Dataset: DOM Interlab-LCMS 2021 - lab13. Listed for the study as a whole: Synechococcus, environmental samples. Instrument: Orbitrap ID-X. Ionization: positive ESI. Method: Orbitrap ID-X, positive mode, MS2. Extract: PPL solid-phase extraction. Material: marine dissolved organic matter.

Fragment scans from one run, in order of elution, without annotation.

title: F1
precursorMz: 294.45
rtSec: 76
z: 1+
mzs: [83.13, 85.11, 97.12, 110.17, 111.15, 126.18, 127.16, 132.11, 144.21, 150.13, 173.54, 196.29, 212.14, 212.15, 226.33, 230.17, 244.36, 262.39, 276.42, 276.43, 294.36, 294.43, 294.45, 294.46, 294.50]
intensities: [5, 3, 2, 4, 4, 6, 2, 10, 13, 3, 5, 5, 3, 3, 6, 5, 13, 33, 4, 4, 13, 35, 16, 100, 25]

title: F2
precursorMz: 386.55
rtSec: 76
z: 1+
mzs: [69.10, 71.08, 71.12, 73.10, 75.12, 83.13, 85.11, 87.13, 97.12, 99.14, 101.16, 111.15, 113.14, 115.15, 127.16, 129.18, 136.18, 145.19, 146.85, 146.85, 155.19, 157.21, 159.22, 169.22, 170.22, 173.22, 173.54, 187.25, 191.24, 205.27, 206.07, 323.40, 351.42, 386.52, 386.56, 386.60]
intensities: [13, 9, 10, 7, 17, 15, 41, 24, 27, 33, 13, 30, 10, 12, 45, 16, 7, 15, 8, 5, 77, 8, 10, 100, 6, 32, 10, 26, 10, 27, 6, 6, 8, 10, 17, 15]

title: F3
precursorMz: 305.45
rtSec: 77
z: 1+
mzs: [84.13, 110.17, 111.15, 116.19, 123.10, 126.18, 127.16, 130.22, 152.22, 162.24, 164.05, 168.23, 173.55, 174.04, 192.07, 209.09, 227.12, 236.10, 237.11, 247.11, 254.13, 264.46, 265.14, 273.41, 288.39, 305.38, 305.42, 305.45, 305.49]
intensities: [15, 9, 11, 13, 6, 19, 6, 13, 9, 9, 11, 15, 12, 9, 11, 21, 8, 11, 12, 7, 21, 8, 28, 9, 10, 10, 47, 100, 55]

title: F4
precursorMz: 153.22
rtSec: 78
mzs: [55.07, 69.10, 71.01, 71.03, 79.13, 80.13, 89.04, 89.09, 93.14, 93.16, 95.14, 97.16, 100.61, 107.17, 107.19, 108.18, 109.18, 112.08, 121.16, 125.18, 130.11, 135.19, 146.85, 153.21, 153.22, 153.24]
intensities: [4, 4, 20, 5, 15, 18, 22, 5, 17, 12, 14, 10, 13, 23, 10, 13, 9, 27, 100, 10, 5, 61, 4, 13, 23, 33]

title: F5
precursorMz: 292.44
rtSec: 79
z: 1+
mzs: [69.10, 74.13, 85.11, 87.13, 95.14, 98.16, 99.14, 110.21, 114.17, 173.54, 177.16, 192.33, 215.21, 233.24, 233.31, 251.30, 260.41, 274.42, 275.41, 292.41, 292.44, 292.48]
intensities: [1, 2, 2, 2, 2, 3, 2, 2, 4, 3, 1, 15, 1, 2, 3, 5, 3, 2, 2, 17, 100, 23]

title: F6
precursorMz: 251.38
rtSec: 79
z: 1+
mzs: [59.11, 81.11, 99.08, 101.16, 123.20, 161.27, 173.54, 189.29, 190.27, 205.32, 207.32, 233.31, 233.32, 233.36, 251.29, 251.35, 251.38, 251.39, 251.42]
intensities: [27, 2, 3, 37, 60, 6, 5, 4, 4, 5, 4, 12, 18, 10, 7, 58, 100, 40, 9]

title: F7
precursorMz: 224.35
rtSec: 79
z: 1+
mzs: [57.00, 73.01, 91.04, 93.16, 98.07, 114.08, 121.18, 132.11, 142.10, 156.13, 160.13, 165.22, 224.31, 224.35, 224.39]
intensities: [8, 6, 4, 9, 9, 100, 3, 16, 56, 3, 23, 5, 3, 23, 12]

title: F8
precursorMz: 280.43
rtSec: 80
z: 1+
mzs: [70.13, 120.20, 146.85, 146.85, 149.17, 150.17, 194.31, 201.24, 219.27, 220.28, 220.31, 221.18, 234.38, 240.14, 248.34, 248.36, 262.37, 262.40, 263.36, 263.40, 280.37, 280.39, 280.42, 280.43, 280.47]
intensities: [3, 3, 1, 1, 1, 2, 2, 2, 2, 4, 3, 1, 5, 2, 3, 6, 3, 4, 3, 3, 16, 11, 13, 100, 42]

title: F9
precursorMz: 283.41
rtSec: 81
mzs: [67.12, 69.14, 71.16, 81.15, 95.18, 109.21, 127.16, 135.25, 136.21, 173.54, 209.09, 232.13, 237.11, 242.34, 251.32, 260.15, 265.38, 283.36, 283.41, 283.45, 283.45, 283.48, 283.54]
intensities: [19, 18, 15, 20, 25, 14, 64, 14, 12, 34, 10, 21, 12, 17, 8, 10, 18, 7, 100, 70, 56, 46, 51]

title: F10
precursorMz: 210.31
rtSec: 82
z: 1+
mzs: [57.10, 115.09, 118.15, 126.19, 128.15, 146.17, 150.24, 150.25, 151.22, 154.20, 154.21, 166.24, 178.26, 192.29, 192.33, 195.27, 210.27, 210.28, 210.31, 210.33, 210.36, 210.39]
intensities: [4, 2, 1, 9, 1, 6, 2, 2, 2, 2, 5, 2, 2, 5, 3, 37, 2, 3, 100, 3, 50, 4]

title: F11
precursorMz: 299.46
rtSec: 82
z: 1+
mzs: [70.13, 83.13, 111.15, 148.21, 149.22, 163.25, 167.83, 173.54, 183.90, 202.31, 208.29, 213.30, 223.33, 226.32, 227.12, 250.16, 251.36, 255.14, 269.39, 278.18, 283.41, 286.40]
intensities: [16, 26, 19, 20, 24, 20, 9, 67, 10, 41, 22, 58, 43, 100, 30, 13, 35, 62, 28, 13, 27, 73]

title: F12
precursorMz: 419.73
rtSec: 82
mzs: [71.16, 72.15, 85.11, 85.19, 98.16, 146.26, 149.17, 150.18, 173.54, 173.55, 201.31, 362.50, 367.43, 367.47, 385.49, 402.62, 407.12, 419.53, 419.56, 419.59, 419.62, 419.65]
intensities: [52, 5, 3, 29, 3, 5, 87, 5, 11, 4, 3, 6, 3, 3, 4, 5, 3, 4, 4, 4, 7, 100]

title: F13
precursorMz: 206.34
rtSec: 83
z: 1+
mzs: [71.12, 73.12, 74.13, 88.16, 113.17, 118.20, 132.23, 146.24, 146.85, 146.86, 160.27, 188.26, 206.29, 206.30, 206.32, 206.34, 206.36, 206.39]
intensities: [4, 5, 4, 49, 10, 3, 20, 4, 2, 2, 4, 4, 9, 4, 100, 13, 78, 4]

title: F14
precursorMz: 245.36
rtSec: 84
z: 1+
mzs: [69.14, 74.13, 93.16, 99.14, 115.09, 133.11, 135.25, 136.17, 144.21, 153.28, 173.54, 177.15, 181.28, 185.28, 195.18, 200.25, 203.30, 205.17, 231.39, 245.34, 245.36, 245.37, 245.41]
intensities: [18, 25, 19, 19, 28, 9, 16, 11, 86, 17, 32, 17, 18, 36, 18, 10, 100, 12, 26, 53, 22, 60, 98]

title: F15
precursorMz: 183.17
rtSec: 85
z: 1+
mzs: [57.00, 73.01, 91.04, 114.08, 119.09, 123.20, 132.11, 142.10, 155.14, 160.13]
intensities: [12, 22, 11, 100, 7, 5, 57, 13, 8, 22]

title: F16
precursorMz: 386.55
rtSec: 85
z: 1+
mzs: [75.12, 83.13, 85.11, 87.13, 97.12, 99.14, 111.15, 113.14, 117.17, 127.16, 129.18, 131.16, 145.19, 155.19, 156.19, 159.19, 159.22, 169.22, 173.22, 173.55, 187.25, 191.24, 301.39, 368.46, 386.49, 386.52, 386.59]
intensities: [4, 8, 18, 6, 5, 7, 14, 16, 4, 9, 6, 12, 5, 100, 6, 7, 3, 4, 45, 6, 5, 13, 5, 3, 4, 5, 5]

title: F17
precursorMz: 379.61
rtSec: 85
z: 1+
mzs: [71.16, 105.14, 146.26, 160.26, 173.54, 204.28, 232.31, 233.31, 250.33, 251.34, 379.53, 379.56]
intensities: [7, 5, 4, 4, 4, 3, 83, 12, 100, 19, 19, 10]

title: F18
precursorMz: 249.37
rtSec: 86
mzs: [69.10, 85.11, 87.13, 105.14, 124.10, 127.16, 144.22, 158.25, 172.27, 187.31, 202.29, 203.32, 204.28, 205.34, 213.31, 231.34, 232.31, 249.33, 249.37, 249.41, 249.44]
intensities: [2, 2, 5, 3, 2, 2, 10, 17, 20, 54, 12, 8, 7, 5, 9, 30, 10, 10, 100, 18, 5]

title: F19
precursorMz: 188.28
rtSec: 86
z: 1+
mzs: [55.07, 55.11, 56.11, 65.10, 70.13, 88.16, 91.04, 96.18, 98.16, 103.16, 106.07, 114.20, 121.15, 130.22, 131.10, 149.12, 149.17, 158.24, 158.27, 167.15, 172.28, 173.54, 173.55]
intensities: [5, 4, 14, 5, 6, 3, 5, 6, 62, 4, 3, 4, 18, 49, 10, 25, 100, 17, 4, 12, 4, 3, 4]

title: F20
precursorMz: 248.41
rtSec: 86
mzs: [85.11, 96.18, 121.18, 146.85, 158.25, 172.27, 181.26, 187.31, 198.31, 202.29, 202.32, 203.32, 225.15, 230.35, 230.38, 231.34, 248.34, 248.37, 248.41]
intensities: [2, 3, 2, 1, 2, 4, 3, 9, 3, 3, 4, 3, 4, 7, 3, 6, 4, 100, 61]

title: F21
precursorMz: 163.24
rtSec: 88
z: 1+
mzs: [55.11, 57.09, 57.13, 79.13, 91.14, 95.14, 105.14, 105.15, 105.17, 107.19, 117.19, 135.21, 135.23, 140.17, 163.20, 163.21, 163.24, 163.25, 163.26, 163.27]
intensities: [6, 4, 8, 6, 6, 15, 100, 3, 4, 6, 5, 4, 3, 15, 11, 4, 30, 9, 5, 39]

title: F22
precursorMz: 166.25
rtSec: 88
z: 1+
mzs: [53.99, 56.11, 68.00, 80.13, 81.11, 86.03, 95.11, 96.14, 97.12, 98.16, 100.89, 104.06, 108.19, 109.14, 109.17, 113.09, 120.20, 122.21, 122.22, 124.23, 126.18, 126.22, 127.08, 127.10, 127.16, 132.05, 136.21, 138.19, 145.13, 150.20, 150.24, 154.20, 159.87]
intensities: [12, 22, 29, 23, 13, 13, 13, 67, 15, 19, 11, 13, 20, 11, 16, 15, 42, 38, 32, 18, 45, 18, 15, 70, 23, 12, 100, 64, 18, 23, 46, 17, 11]

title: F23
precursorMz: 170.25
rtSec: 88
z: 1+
mzs: [55.11, 56.11, 60.10, 82.15, 83.13, 84.13, 86.15, 98.16, 110.17, 111.15, 115.09, 128.20, 129.08, 152.22, 170.25, 170.26, 170.29, 170.32]
intensities: [14, 5, 5, 23, 57, 16, 12, 7, 20, 73, 8, 100, 4, 7, 10, 5, 5, 12]

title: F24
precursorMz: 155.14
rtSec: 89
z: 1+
mzs: [67.12, 73.01, 73.15, 81.15, 91.04, 91.14, 95.14, 109.07, 109.17, 114.08, 114.20, 127.20, 132.10, 155.19, 155.22, 155.31]
intensities: [4, 90, 3, 4, 67, 3, 5, 9, 3, 100, 10, 3, 26, 3, 3, 5]

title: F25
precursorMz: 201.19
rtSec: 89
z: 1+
mzs: [57.00, 73.01, 81.15, 95.18, 114.08, 115.06, 116.09, 123.20, 132.11, 134.12, 142.10, 150.13, 151.23, 156.13, 160.13, 178.16, 201.30, 201.35]
intensities: [5, 3, 9, 6, 15, 4, 40, 8, 100, 6, 5, 17, 5, 3, 31, 8, 3, 4]

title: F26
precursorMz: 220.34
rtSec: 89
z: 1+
mzs: [60.10, 80.11, 82.15, 83.13, 84.13, 86.15, 110.17, 111.15, 120.18, 126.18, 128.20, 170.25, 188.28, 202.32, 220.32, 220.35, 220.39]
intensities: [7, 3, 5, 10, 15, 5, 9, 24, 9, 15, 57, 49, 10, 5, 10, 100, 15]

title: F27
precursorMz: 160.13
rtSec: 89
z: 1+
mzs: [57.00, 60.10, 71.03, 73.01, 86.15, 91.04, 92.15, 114.08, 116.09, 119.06, 132.11, 142.10, 150.13, 160.23, 160.24, 160.26, 160.27]
intensities: [32, 7, 5, 26, 4, 19, 5, 78, 22, 3, 100, 8, 18, 12, 5, 8, 15]

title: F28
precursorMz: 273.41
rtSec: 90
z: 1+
mzs: [81.11, 82.15, 88.16, 97.12, 110.17, 140.21, 169.26, 173.54, 182.26, 186.30, 213.33, 214.32, 231.36, 255.39, 273.39, 273.41, 273.43, 273.46]
intensities: [3, 10, 24, 3, 21, 8, 9, 7, 11, 7, 22, 33, 100, 15, 35, 36, 50, 7]

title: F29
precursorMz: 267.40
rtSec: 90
mzs: [67.12, 69.14, 71.12, 81.15, 95.18, 99.08, 146.85, 151.21, 176.28, 205.30, 217.11, 221.35, 223.27, 231.38, 249.37, 250.35, 250.39, 267.36, 267.40, 267.44]
intensities: [8, 8, 6, 6, 9, 5, 4, 9, 8, 8, 5, 7, 4, 7, 19, 10, 7, 26, 100, 59]

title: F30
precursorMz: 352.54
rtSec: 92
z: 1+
mzs: [74.13, 85.11, 88.16, 98.16, 100.17, 102.16, 112.19, 118.20, 122.15, 142.23, 160.26, 174.28, 215.21, 320.49, 335.46, 352.50, 352.52, 352.55, 352.56]
intensities: [18, 4, 14, 20, 8, 10, 8, 10, 3, 10, 35, 100, 4, 14, 12, 12, 63, 36, 18]

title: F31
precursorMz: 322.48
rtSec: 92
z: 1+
mzs: [85.11, 87.13, 97.12, 101.16, 111.15, 115.19, 135.18, 139.18, 146.85, 155.19, 173.54, 277.39, 287.39, 291.38, 304.37, 304.45, 305.38, 305.41, 322.40, 322.43, 322.45, 322.48, 322.52, 322.55]
intensities: [4, 4, 3, 3, 3, 7, 2, 2, 3, 3, 4, 3, 4, 3, 3, 3, 2, 12, 11, 3, 21, 100, 78, 4]

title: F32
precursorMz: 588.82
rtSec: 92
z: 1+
mzs: [90.01, 118.96, 164.23, 168.23, 173.54, 173.55, 210.28, 211.25, 222.30, 223.30, 224.31, 225.32, 233.32, 235.34, 238.34, 242.34, 347.49, 412.67, 429.52, 429.58, 436.03, 460.63, 474.66, 488.65, 489.65, 501.14, 502.68, 520.71, 521.71, 552.77, 553.77, 570.79, 588.82]
intensities: [3, 4, 5, 6, 9, 23, 7, 4, 50, 6, 61, 6, 6, 6, 26, 5, 24, 4, 4, 8, 4, 7, 6, 26, 7, 4, 7, 54, 21, 28, 10, 6, 100]

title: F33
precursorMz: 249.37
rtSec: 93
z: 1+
mzs: [72.15, 97.12, 105.14, 124.10, 139.18, 158.25, 163.25, 172.27, 176.80, 187.31, 199.26, 202.29, 203.32, 204.28, 205.34, 231.17, 231.34, 232.31, 232.36, 249.20, 249.30, 249.33, 249.37, 249.41, 249.42]
intensities: [3, 2, 2, 1, 3, 4, 3, 5, 1, 11, 1, 3, 3, 4, 3, 1, 11, 7, 4, 1, 1, 6, 100, 9, 6]

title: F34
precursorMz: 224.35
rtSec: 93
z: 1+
mzs: [57.00, 73.01, 79.13, 91.04, 93.16, 98.07, 114.08, 121.18, 132.11, 142.10, 156.13, 160.13, 165.22, 224.35, 224.39]
intensities: [8, 6, 3, 4, 10, 8, 100, 5, 17, 58, 4, 23, 8, 29, 21]

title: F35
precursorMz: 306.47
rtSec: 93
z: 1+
mzs: [69.10, 70.13, 74.13, 96.18, 97.12, 127.16, 137.20, 139.11, 146.84, 146.85, 171.31, 176.19, 238.25, 247.35, 261.38, 265.13, 266.27, 274.42, 276.06, 288.43, 288.44, 289.40, 289.44, 306.40, 306.44, 306.47, 306.51]
intensities: [1, 2, 2, 5, 1, 2, 15, 1, 1, 2, 2, 3, 1, 2, 3, 2, 2, 7, 1, 2, 2, 11, 2, 2, 22, 100, 21]

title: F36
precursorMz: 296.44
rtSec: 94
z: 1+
mzs: [85.11, 88.13, 97.12, 127.16, 149.24, 151.22, 160.23, 173.54, 178.26, 191.30, 194.31, 218.33, 236.36, 238.34, 254.39, 296.40, 296.44, 296.48, 296.52]
intensities: [1, 23, 1, 1, 3, 3, 3, 3, 6, 3, 6, 3, 11, 15, 4, 4, 100, 41, 4]

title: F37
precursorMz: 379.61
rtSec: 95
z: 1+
mzs: [71.16, 105.14, 160.26, 173.54, 204.28, 232.31, 233.31, 250.33, 251.34, 379.53, 379.57]
intensities: [7, 7, 8, 4, 4, 78, 12, 100, 15, 13, 6]

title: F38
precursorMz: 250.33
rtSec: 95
mzs: [69.10, 81.11, 84.13, 98.16, 99.08, 105.14, 109.14, 126.18, 140.21, 141.19, 158.24, 168.13, 182.26, 200.29, 204.28, 218.32, 232.29, 232.31, 232.33, 250.30, 250.33, 250.35, 250.39, 250.43]
intensities: [2, 2, 15, 9, 2, 13, 6, 28, 16, 9, 18, 2, 26, 26, 18, 10, 2, 47, 8, 2, 14, 25, 100, 46]

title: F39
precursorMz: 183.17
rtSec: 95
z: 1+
mzs: [57.00, 73.01, 91.04, 114.08, 119.09, 123.20, 132.11, 142.10, 155.14, 160.13]
intensities: [12, 20, 11, 100, 7, 5, 56, 12, 6, 20]

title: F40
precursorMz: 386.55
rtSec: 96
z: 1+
mzs: [75.12, 83.13, 85.11, 87.13, 99.14, 111.15, 113.14, 117.17, 123.13, 127.16, 129.18, 131.16, 141.16, 143.21, 145.19, 155.19, 156.19, 159.19, 173.22, 173.54, 191.24, 283.36, 301.39, 386.55, 386.59]
intensities: [3, 8, 19, 10, 7, 14, 15, 3, 3, 10, 5, 10, 5, 4, 6, 100, 6, 7, 43, 3, 11, 3, 7, 3, 4]
